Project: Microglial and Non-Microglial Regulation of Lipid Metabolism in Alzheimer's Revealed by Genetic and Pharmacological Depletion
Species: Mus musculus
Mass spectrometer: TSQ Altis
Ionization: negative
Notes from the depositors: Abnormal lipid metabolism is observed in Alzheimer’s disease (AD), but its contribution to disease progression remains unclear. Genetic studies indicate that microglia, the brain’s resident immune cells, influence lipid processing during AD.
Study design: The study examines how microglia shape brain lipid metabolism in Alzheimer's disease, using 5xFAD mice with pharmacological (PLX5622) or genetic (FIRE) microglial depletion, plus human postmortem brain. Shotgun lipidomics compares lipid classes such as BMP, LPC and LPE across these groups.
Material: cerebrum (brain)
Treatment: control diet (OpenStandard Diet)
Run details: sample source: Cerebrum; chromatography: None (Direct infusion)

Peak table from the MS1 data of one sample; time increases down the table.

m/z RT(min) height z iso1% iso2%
973.6 0.25 3.6e4 - - -
645.4 0.26 9.0e4 - - -
567.2 0.26 8.2e4 - - -
713.6 0.26 6.9e4 - - -
673.7 0.26 6.4e4 - - -
699.1 0.26 5.6e4 - - -
873.6 0.26 5.2e4 - - -
594.0 0.26 5.0e4 - - -
923.2 0.26 4.7e4 - - -
937.6 0.26 4.7e4 - - -
917.0 0.26 4.1e4 - - -
994.8 0.26 3.5e4 - - -
960.0 0.26 3.0e4 - - -
971.8 0.26 2.2e4 - - -
857.8 0.27 1.4e5 1 29 -
580.7 0.27 8.7e4 - - -
661.4 0.27 7.7e4 - - -
809.6 0.27 7.6e4 - - -
812.0 0.27 7.4e4 - - -
663.9 0.27 7.1e4 - - -
754.4 0.27 6.5e4 - - -
506.9 0.27 6.4e4 - - -
643.6 0.27 6.1e4 - - -
699.7 0.27 6.0e4 - - -
894.7 0.27 5.9e4 - - -
702.3 0.27 5.9e4 - - -
787.7 0.27 5.9e4 - - -
684.8 0.27 5.6e4 - - -
505.9 0.27 5.5e4 - - -
568.5 0.27 5.1e4 - - -
986.4 0.27 4.7e4 1 72 -
512.6 0.27 4.7e4 - - -
741.6 0.27 4.6e4 - - -
637.1 0.27 4.5e4 - - -
514.1 0.27 4.5e4 - - -
828.8 0.27 4.4e4 - - -
615.2 0.27 4.0e4 - - -
570.2 0.27 3.7e4 - - -
943.3 0.27 3.6e4 - - -
950.7 0.27 2.3e4 - - -
